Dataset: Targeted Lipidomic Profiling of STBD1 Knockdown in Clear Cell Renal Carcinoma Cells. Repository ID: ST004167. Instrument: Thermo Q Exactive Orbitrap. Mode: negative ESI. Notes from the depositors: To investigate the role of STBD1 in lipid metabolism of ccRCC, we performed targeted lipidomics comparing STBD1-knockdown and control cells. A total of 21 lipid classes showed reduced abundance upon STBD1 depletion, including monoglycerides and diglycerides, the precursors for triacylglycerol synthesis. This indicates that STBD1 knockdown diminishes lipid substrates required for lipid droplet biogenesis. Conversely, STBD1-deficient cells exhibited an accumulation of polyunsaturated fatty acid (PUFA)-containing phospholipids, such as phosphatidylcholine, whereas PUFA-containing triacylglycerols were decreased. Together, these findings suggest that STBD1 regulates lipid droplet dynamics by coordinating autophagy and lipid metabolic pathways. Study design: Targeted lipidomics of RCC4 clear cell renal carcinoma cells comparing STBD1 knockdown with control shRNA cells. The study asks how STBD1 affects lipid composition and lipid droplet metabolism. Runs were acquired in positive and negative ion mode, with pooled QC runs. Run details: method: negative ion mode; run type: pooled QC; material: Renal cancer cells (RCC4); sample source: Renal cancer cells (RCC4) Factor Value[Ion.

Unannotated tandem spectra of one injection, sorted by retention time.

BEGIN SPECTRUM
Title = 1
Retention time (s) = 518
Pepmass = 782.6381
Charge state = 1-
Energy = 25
78.9573, 514
152.9948, 486
168.0424, 1635
253.2181, 700
340.4069, 429
581.7510, 470
641.5463, 365
722.4935, 755
722.6176, 10000
END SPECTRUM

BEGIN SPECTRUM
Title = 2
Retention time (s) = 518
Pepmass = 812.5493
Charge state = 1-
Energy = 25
112.9845, 10000
131.1154, 2026
152.9948, 3489
277.2177, 2440
281.2501, 3076
408.7444, 2461
580.3243, 3391
580.3976, 3462
591.4594, 2457
646.6985, 2058
725.5086, 3328
752.5528, 2791
END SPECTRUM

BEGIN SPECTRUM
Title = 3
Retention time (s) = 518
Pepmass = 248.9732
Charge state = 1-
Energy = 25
112.9845, 54
248.9732, 10000
END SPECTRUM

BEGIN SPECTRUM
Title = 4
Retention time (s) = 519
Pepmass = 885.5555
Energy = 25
112.9843, 10000
150.9565, 613
180.9732, 1069
197.1838, 676
241.0119, 1005
280.2902, 672
283.2642, 879
327.0057, 709
353.8423, 613
419.2566, 840
553.9062, 616
555.1294, 653
689.5582, 1337
696.8198, 680
885.5521, 1914
END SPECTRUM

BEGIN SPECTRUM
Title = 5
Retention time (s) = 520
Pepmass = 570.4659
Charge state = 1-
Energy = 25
88.2417, 6187
96.0736, 5928
97.4786, 10000
102.3242, 5122
161.9581, 5122
330.5929, 4609
485.1289, 5747
END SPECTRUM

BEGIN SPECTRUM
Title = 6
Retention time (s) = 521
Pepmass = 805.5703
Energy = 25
208.8854, 1750
254.2213, 3560
255.2333, 3113
256.2352, 2659
257.2400, 2661
268.9004, 1754
279.2328, 5376
280.2367, 10000
280.7492, 1753
281.2420, 3677
282.2519, 3298
472.5420, 2451
529.8553, 1825
588.9656, 1937
745.5413, 6387
END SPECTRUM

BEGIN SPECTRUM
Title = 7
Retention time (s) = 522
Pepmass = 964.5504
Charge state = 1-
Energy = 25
102.0882, 224
112.9844, 10000
180.9728, 643
451.6670, 227
529.4828, 254
711.4218, 237
END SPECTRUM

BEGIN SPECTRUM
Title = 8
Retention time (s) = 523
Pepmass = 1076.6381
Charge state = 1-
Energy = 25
84.9011, 782
102.8939, 763
112.9841, 1238
152.9954, 1254
191.0385, 810
244.2989, 854
281.2484, 10000
417.2423, 4268
895.3962, 1046
998.6599, 8096
1076.6262, 1115
END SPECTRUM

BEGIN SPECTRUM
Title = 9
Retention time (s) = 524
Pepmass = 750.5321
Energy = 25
78.9572, 476
150.0038, 240
168.0302, 345
168.0422, 1825
169.0462, 285
227.2012, 2189
255.2332, 4275
256.2376, 764
278.1266, 280
283.2643, 994
284.2677, 753
441.7434, 292
689.5565, 587
690.5688, 10000
750.5345, 995
END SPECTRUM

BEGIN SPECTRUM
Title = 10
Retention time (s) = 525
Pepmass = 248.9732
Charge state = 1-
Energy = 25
112.9844, 54
248.9732, 10000
END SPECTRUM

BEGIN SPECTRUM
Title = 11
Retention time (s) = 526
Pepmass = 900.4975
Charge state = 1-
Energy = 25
112.9844, 2412
116.9264, 393
117.9183, 301
241.0129, 481
255.2346, 490
281.2494, 3264
303.2330, 10000
329.2493, 975
478.2956, 854
764.5239, 5239
END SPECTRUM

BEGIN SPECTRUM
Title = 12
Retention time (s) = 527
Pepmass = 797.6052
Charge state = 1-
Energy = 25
81.9552, 243
168.0426, 242
241.2172, 4309
288.2928, 10000
466.2938, 572
737.5833, 3411
END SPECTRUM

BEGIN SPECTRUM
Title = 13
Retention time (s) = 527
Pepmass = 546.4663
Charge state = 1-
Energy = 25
97.4749, 10000
97.4818, 6411
110.1951, 3003
126.2215, 3000
194.2847, 3042
212.9079, 3130
478.1086, 3608
END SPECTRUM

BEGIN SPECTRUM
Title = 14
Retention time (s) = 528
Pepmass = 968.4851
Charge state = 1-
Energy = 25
112.9841, 7490
124.0738, 1667
281.2479, 3354
303.2330, 10000
423.2315, 1837
440.7538, 1534
446.8782, 1482
580.4919, 1836
667.4074, 1744
764.5182, 6572
END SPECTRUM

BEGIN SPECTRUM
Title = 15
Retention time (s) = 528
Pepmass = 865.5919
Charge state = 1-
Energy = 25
112.9844, 10000
END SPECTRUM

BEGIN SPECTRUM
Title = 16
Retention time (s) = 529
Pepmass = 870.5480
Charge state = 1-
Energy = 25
81.0004, 361
112.9844, 10000
224.7778, 426
320.7725, 435
351.0699, 404
383.3786, 428
559.3005, 427
END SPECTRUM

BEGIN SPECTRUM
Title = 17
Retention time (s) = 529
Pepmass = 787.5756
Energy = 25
78.9572, 450
152.9950, 687
167.8956, 221
168.0412, 246
241.2171, 3757
279.2330, 310
281.2488, 544
282.2515, 641
283.2637, 919
284.2686, 522
288.2596, 365
288.2927, 10000
419.2581, 435
420.2588, 360
422.9417, 213
438.2685, 246
466.2935, 494
628.5701, 218
700.4998, 1013
737.5825, 3477
END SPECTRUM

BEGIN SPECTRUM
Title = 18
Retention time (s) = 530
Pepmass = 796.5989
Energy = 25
168.0422, 341
241.2172, 3606
287.2864, 10000
466.2943, 602
736.5764, 3821
END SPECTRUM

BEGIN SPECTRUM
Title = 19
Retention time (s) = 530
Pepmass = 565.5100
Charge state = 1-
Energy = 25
77.8622, 1857
80.6914, 1851
97.4800, 10000
189.2458, 1934
247.0327, 2056
271.5725, 2031
END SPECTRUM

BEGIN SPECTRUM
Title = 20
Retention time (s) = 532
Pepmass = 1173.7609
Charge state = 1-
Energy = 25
142.9277, 463
257.1541, 1266
517.4764, 582
570.2162, 554
1173.7612, 10000
END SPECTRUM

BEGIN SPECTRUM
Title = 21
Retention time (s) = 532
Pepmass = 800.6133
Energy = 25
159.9865, 211
168.0427, 317
224.0685, 304
241.2169, 2534
242.2210, 2571
243.2232, 1803
244.2272, 439
288.2927, 6499
289.2962, 10000
290.2991, 5317
291.3026, 1829
310.3169, 209
467.2988, 292
468.3000, 417
469.3018, 220
677.7985, 221
699.5126, 258
738.5853, 768
739.5843, 723
740.4659, 442
740.5929, 6831
782.1727, 221
END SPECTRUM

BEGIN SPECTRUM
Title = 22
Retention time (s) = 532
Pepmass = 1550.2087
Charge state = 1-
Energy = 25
81.9553, 508
97.4775, 600
168.0422, 233
241.2170, 3481
287.2863, 529
288.2927, 10000
466.2935, 554
736.5656, 207
737.5831, 7617
END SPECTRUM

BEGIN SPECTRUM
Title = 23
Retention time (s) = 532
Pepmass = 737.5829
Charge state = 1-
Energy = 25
168.0423, 265
227.2012, 274
241.2171, 3376
288.2927, 10000
466.2933, 393
677.5325, 205
737.5835, 1277
END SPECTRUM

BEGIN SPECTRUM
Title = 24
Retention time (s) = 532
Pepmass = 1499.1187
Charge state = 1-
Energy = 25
82.9471, 443
114.1354, 294
115.9624, 321
283.2432, 3979
327.2333, 10000
333.9883, 327
363.1565, 360
379.1057, 449
418.2712, 394
436.2826, 2356
456.1121, 329
746.5135, 7451
END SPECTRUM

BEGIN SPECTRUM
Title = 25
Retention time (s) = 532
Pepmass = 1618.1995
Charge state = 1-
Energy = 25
84.0176, 354
95.6315, 383
97.4791, 1761
112.9844, 10000
113.1670, 361
219.1213, 361
241.2173, 651
268.9099, 324
288.2933, 763
450.6114, 360
484.0322, 377
534.0412, 374
737.5781, 748
788.8018, 374
1370.2351, 468
END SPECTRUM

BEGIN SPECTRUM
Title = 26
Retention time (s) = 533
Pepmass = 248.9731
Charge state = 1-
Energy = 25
248.9193, 69
248.9314, 54
248.9732, 10000
249.0159, 59
249.0268, 68
END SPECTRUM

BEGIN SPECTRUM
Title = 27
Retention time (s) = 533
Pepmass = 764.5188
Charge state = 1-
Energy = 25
140.0109, 459
196.0383, 405
227.2021, 518
241.2174, 2837
255.2325, 1776
259.2435, 689
269.2490, 310
281.2487, 4819
301.2184, 227
303.2332, 10000
329.2484, 402
478.2949, 471
704.5263, 1537
764.5294, 1327
END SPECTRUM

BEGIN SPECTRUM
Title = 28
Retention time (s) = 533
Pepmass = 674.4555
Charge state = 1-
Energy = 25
87.9234, 1653
103.9190, 8999
104.9263, 964
107.9504, 1278
115.9428, 1455
123.9452, 967
141.9592, 959
159.9332, 2482
185.9493, 2240
343.1816, 2588
383.1759, 7485
401.1868, 1727
405.3382, 1037
534.4235, 1747
566.4149, 1564
582.4455, 2507
585.4675, 1205
614.4360, 1591
628.4490, 9736
629.4556, 1984
630.4630, 1704
674.4507, 10000
END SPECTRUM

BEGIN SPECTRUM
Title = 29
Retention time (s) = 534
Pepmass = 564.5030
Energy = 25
93.9351, 3159
97.4761, 10000
126.2820, 2422
127.5490, 2500
131.0284, 2637
135.4818, 2727
154.7998, 2428
429.6795, 2722
END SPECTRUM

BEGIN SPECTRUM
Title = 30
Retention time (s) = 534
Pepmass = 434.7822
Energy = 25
76.3292, 7524
79.8529, 8447
82.1501, 8765
88.4395, 7939
97.4797, 10000
116.7635, 7319
161.5664, 7798
165.3980, 6719
211.0493, 7061
234.4982, 7173
242.7484, 6123
251.3601, 6831
END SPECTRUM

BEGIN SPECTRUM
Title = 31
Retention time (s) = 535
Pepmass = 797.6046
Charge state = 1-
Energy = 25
81.9553, 257
241.2172, 3396
288.2927, 10000
466.2939, 604
737.5830, 3674
END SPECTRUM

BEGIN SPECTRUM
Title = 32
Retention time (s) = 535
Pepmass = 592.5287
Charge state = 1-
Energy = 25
79.9143, 4365
97.4745, 10000
97.4809, 8994
117.0196, 4827
253.6241, 4675
END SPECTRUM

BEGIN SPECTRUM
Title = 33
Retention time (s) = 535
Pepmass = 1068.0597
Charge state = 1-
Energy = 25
87.8786, 137
177.9620, 126
299.3175, 184
306.9475, 157
493.5143, 256
550.5772, 147
555.5289, 1246
1050.0543, 184
1068.0601, 10000
END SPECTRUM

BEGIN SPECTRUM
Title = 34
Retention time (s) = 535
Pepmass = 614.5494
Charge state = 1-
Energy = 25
84.0070, 10000
108.8936, 2812
243.8605, 3088
350.7951, 3467
434.9436, 3657
492.1553, 3296
END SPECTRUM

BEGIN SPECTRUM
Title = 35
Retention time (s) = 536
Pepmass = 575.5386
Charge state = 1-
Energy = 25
95.5102, 787
97.4760, 3430
97.4827, 1321
184.6677, 935
218.6369, 695
228.4282, 746
240.2315, 948
266.2495, 1862
529.5333, 10000
END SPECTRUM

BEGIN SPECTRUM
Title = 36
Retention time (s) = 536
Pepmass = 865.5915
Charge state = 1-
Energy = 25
97.4794, 230
112.9844, 10000
288.2937, 213
END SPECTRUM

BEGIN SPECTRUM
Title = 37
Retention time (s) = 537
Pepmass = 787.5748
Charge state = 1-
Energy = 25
78.9570, 454
152.9946, 487
168.0421, 283
241.2173, 3213
281.2477, 593
282.2505, 334
288.2928, 10000
466.2938, 701
481.3392, 233
555.2795, 245
591.6385, 296
700.5005, 652
737.5826, 3489
END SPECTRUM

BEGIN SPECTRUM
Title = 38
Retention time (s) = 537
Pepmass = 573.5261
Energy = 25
156.1499, 4504
180.1230, 4248
230.7468, 5229
264.8457, 4829
362.9221, 4619
391.0511, 5059
394.2518, 5366
527.5214, 10000
END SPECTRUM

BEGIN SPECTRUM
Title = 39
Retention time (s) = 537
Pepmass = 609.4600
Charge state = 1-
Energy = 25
78.9167, 10000
119.9769, 791
333.7759, 857
379.7893, 862
394.4844, 1059
534.0788, 799
END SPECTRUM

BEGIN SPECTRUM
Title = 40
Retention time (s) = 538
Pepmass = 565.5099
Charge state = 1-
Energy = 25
83.1921, 1827
86.5412, 1606
97.4790, 10000
101.6385, 1837
102.3103, 2069
128.7779, 1979
158.7731, 2001
230.8045, 2157
408.5546, 1818
473.6169, 1874
END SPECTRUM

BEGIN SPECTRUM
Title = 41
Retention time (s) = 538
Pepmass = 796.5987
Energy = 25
224.0705, 202
241.2171, 3496
287.2864, 10000
466.2938, 617
736.5765, 3889
END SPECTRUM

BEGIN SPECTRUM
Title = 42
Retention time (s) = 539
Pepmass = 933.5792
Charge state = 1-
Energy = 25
112.9844, 10000
180.9725, 574
END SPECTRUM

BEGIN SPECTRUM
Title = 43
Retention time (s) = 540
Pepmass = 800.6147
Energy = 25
95.0492, 671
152.9950, 1346
241.2169, 3232
242.2213, 3057
243.2232, 1212
279.2306, 1037
280.7231, 630
281.2489, 1464
288.2929, 7969
289.2963, 10000
290.2987, 5186
291.3018, 1630
295.2652, 2227
360.8640, 660
431.2552, 2062
520.4941, 762
625.4719, 671
713.5079, 1547
739.5889, 978
740.5940, 6841
END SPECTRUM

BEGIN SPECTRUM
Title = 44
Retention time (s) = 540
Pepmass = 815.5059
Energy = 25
112.9841, 10000
200.2168, 1333
288.3182, 1301
327.2331, 2102
328.2354, 4934
506.6597, 1494
580.4968, 3206
580.5754, 1847
747.5233, 3218
END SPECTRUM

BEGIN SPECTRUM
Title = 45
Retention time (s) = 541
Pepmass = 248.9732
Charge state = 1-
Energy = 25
248.9196, 70
248.9731, 10000
249.0268, 66
END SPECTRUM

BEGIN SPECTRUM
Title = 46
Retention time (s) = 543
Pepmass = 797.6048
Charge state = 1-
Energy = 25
81.9553, 232
168.0425, 219
224.0692, 202
241.2171, 3289
288.2927, 10000
466.2935, 541
737.5830, 3484
END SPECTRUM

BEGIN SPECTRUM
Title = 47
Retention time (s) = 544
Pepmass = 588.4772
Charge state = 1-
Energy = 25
86.1183, 2058
86.3178, 2666
92.2721, 2089
97.4757, 10000
220.4238, 2407
327.6362, 2157
357.5192, 2225
405.8591, 2401
435.4591, 2498
END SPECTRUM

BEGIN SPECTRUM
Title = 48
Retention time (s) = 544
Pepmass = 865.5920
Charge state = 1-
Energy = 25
112.9844, 10000
288.2924, 218
END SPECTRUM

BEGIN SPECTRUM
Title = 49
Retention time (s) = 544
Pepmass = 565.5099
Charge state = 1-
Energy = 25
97.4791, 10000
97.5383, 1844
101.6943, 1979
108.2226, 2390
116.9061, 1630
124.7631, 1663
159.5385, 1715
215.5539, 1920
225.3004, 1853
476.1424, 1809
END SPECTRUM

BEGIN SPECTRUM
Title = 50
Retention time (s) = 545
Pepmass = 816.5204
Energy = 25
84.0633, 286
168.0423, 290
224.0694, 241
253.2169, 470
267.2330, 8042
279.2322, 223
281.2487, 10000
283.2436, 479
295.2646, 231
303.2339, 256
327.2332, 1220
438.3013, 336
492.3089, 529
506.3232, 359
748.5295, 952
756.5543, 4656
END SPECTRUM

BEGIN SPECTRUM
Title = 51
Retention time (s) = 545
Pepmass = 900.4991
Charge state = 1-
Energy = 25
84.9488, 581
112.9841, 2207
162.1976, 578
182.9420, 526
257.2281, 1594
263.7603, 593
283.2643, 5986
285.2140, 515
301.2177, 10000
402.4422, 541
480.3090, 970
707.4255, 624
764.5245, 7954
832.4969, 1442
END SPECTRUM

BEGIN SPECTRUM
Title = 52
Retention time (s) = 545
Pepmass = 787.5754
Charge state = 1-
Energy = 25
78.9571, 1088
152.9948, 643
235.7334, 670
241.2177, 3315
253.2155, 628
279.2324, 2571
280.2361, 1448
281.2483, 1678
282.2513, 694
283.2646, 718
287.2897, 754
288.2924, 10000
300.3034, 710
418.2483, 611
538.8495, 589
580.4075, 851
580.5175, 2261
727.5482, 1445
737.5825, 3555
END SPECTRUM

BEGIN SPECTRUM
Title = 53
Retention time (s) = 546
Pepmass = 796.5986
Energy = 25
168.0410, 407
220.8209, 275
230.2058, 343
241.2172, 3000
287.2865, 10000
405.2786, 314
618.9286, 358
736.5762, 3196
END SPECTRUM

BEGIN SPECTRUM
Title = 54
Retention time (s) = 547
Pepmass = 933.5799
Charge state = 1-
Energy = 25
78.1038, 245
112.9843, 10000
180.9721, 632
378.9196, 320
816.7020, 361
865.5686, 764
END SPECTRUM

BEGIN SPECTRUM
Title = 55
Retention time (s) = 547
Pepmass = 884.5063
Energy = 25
96.9580, 528
112.9844, 10000
231.2376, 449
283.2418, 942
303.2343, 1048
327.2336, 2385
438.3001, 812
596.3250, 463
660.1509, 497
727.1015, 459
748.5261, 2686
END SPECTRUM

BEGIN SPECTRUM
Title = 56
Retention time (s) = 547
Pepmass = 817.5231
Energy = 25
112.9846, 751
168.0423, 758
224.0691, 542
253.2169, 379
255.2321, 576
267.2041, 401
267.2332, 7578
268.2367, 4590
281.2488, 10000
282.2517, 6294
284.2465, 449
293.2487, 776
303.2321, 435
304.2372, 720
327.2328, 856
328.2361, 1804
438.2989, 570
504.3569, 364
580.5457, 459
580.6212, 471
749.5244, 1979
757.5576, 6880
END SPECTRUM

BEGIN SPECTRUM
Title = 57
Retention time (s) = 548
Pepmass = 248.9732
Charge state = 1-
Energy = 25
112.9844, 61
248.9732, 10000
END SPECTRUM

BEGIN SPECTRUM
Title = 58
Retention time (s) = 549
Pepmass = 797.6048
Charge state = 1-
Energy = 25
81.9553, 251
168.0420, 242
241.2171, 3433
288.2926, 10000
466.2928, 536
737.5830, 3835
END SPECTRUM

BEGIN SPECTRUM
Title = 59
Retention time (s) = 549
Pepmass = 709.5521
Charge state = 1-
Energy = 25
140.0107, 224
241.2171, 3213
288.2927, 10000
438.2628, 464
709.5513, 1670
END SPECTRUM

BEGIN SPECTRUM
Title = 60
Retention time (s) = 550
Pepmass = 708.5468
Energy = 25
241.2171, 3740
287.2864, 10000
438.2597, 406
597.5751, 271
708.5459, 1722
END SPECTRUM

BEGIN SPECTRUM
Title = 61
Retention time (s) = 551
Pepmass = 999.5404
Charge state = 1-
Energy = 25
95.9538, 674
109.0285, 395
142.0640, 391
152.9947, 693
191.9758, 364
198.1859, 427
223.0008, 594
241.0112, 1576
281.2489, 1660
283.2644, 1682
357.7456, 452
419.2570, 1088
462.9712, 417
579.2844, 429
581.3071, 1207
740.7658, 464
863.5657, 10000
END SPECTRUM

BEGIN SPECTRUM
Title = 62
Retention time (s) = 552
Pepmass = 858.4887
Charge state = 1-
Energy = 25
112.9846, 1396
259.2429, 592
303.2331, 10000
303.2681, 430
418.2737, 551
436.2818, 1370
515.0733, 210
722.5129, 5825
790.5026, 327
END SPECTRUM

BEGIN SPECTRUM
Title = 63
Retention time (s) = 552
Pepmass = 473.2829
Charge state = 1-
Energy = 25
219.0906, 247
219.1769, 239
219.7718, 245
303.3087, 308
473.2822, 10000
END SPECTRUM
